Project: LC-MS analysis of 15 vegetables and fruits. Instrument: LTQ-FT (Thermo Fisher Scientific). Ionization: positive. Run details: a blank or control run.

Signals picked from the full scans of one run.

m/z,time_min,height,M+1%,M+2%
1380.769,103.55,6.4e3,-,-
849.721,103.55,5.1e3,-,-
612.360,103.55,4.5e3,-,-
500.307,103.55,4.0e3,-,-
749.680,103.55,3.8e3,-,-
741.196,103.55,3.5e3,-,-
1129.398,103.55,3.4e3,-,-
612.557,103.55,3.4e3,-,-
672.381,103.59,6.9e3,-,-
570.293,103.59,5.3e3,-,-
464.286,103.59,4.9e3,-,-
671.544,103.59,4.6e3,51,-
452.286,103.59,4.2e3,-,-
1118.866,103.59,3.9e3,-,-
684.579,103.59,3.7e3,-,-
628.196,103.59,3.5e3,-,-
726.624,103.59,3.1e3,-,-
380.927,103.62,5.6e3,-,-
249.206,103.62,5.4e3,-,-
409.141,103.62,5.4e3,-,-
793.247,103.62,3.7e3,-,-
654.604,103.62,3.7e3,-,-
482.260,103.62,3.4e3,-,-
700.573,103.62,3.1e3,-,-
736.446,103.66,7.6e3,-,-
789.047,103.66,5.5e3,-,-
600.360,103.66,4.7e3,-,-
602.339,103.66,4.3e3,-,-
740.641,103.66,4.1e3,-,-
642.532,103.66,3.7e3,-,-
504.317,103.66,3.6e3,-,-
366.213,103.66,3.6e3,-,-
682.636,103.66,3.4e3,-,-
408.259,103.66,3.2e3,-,-
588.324,103.66,3.2e3,-,-
572.329,103.70,5.4e3,-,-
282.279,103.70,4.4e3,-,-
714.626,103.70,3.6e3,-,-
494.297,103.73,4.3e3,-,-
470.297,103.73,4.0e3,-,-
1031.712,103.73,3.3e3,-,-
615.087,103.73,3.2e3,-,-
409.145,103.77,6.2e3,-,-
644.511,103.77,4.6e3,-,-
674.522,103.77,3.7e3,-,-
519.210,103.77,3.5e3,-,-
1004.231,103.77,3.2e3,-,-
789.064,103.80,5.5e3,-,-
380.935,103.80,4.9e3,-,-
520.312,103.80,4.8e3,-,-
630.495,103.80,4.5e3,-,-
310.311,103.84,7.9e3,-,-
480.307,103.84,7.9e3,-,-
502.136,103.84,6.0e3,-,-
387.358,103.84,5.2e3,-,-
849.758,103.84,4.9e3,-,-
441.880,103.84,4.8e3,-,-
652.589,103.84,4.7e3,-,-
656.387,103.84,4.5e3,-,-
408.223,103.84,3.2e3,-,-
574.308,103.84,3.2e3,-,-
496.473,103.88,4.2e3,-,-
710.630,103.88,3.3e3,-,-
542.318,103.91,6.8e3,-,-
560.329,103.91,5.2e3,-,-
452.250,103.91,3.5e3,-,-
614.339,103.95,5.5e3,-,-
536.308,103.95,5.0e3,-,-
552.302,103.95,3.1e3,-,-
578.355,103.95,3.1e3,-,-
680.482,103.99,3.7e3,-,-
728.641,103.99,3.2e3,-,-
640.391,103.99,3.2e3,-,-
538.323,104.02,4.9e3,-,-
612.360,104.02,4.0e3,-,-
540.339,104.02,3.8e3,-,-
702.590,104.02,3.6e3,-,-
249.206,104.06,5.1e3,-,-
502.287,104.06,4.5e3,-,-
684.615,104.06,3.4e3,-,-
804.513,104.09,6.5e3,37,-
564.882,104.09,6.4e3,-,-
510.292,104.09,4.7e3,-,-
440.249,104.09,4.4e3,-,-
845.073,104.09,4.0e3,-,-
708.513,104.09,3.2e3,-,-
478.265,104.09,3.1e3,-,-
649.818,104.13,7.8e3,-,-
690.427,104.13,6.8e3,-,-
702.215,104.13,6.2e3,-,-
736.453,104.13,5.4e3,-,-
271.188,104.13,5.2e3,-,-
957.121,104.13,3.4e3,-,-
566.318,104.13,3.3e3,-,-
537.536,104.13,3.2e3,-,-
790.497,104.17,6.5e3,38,-
436.255,104.17,4.5e3,-,-
712.472,104.17,3.9e3,-,-
716.230,104.17,3.4e3,-,-
492.317,104.17,3.2e3,-,-
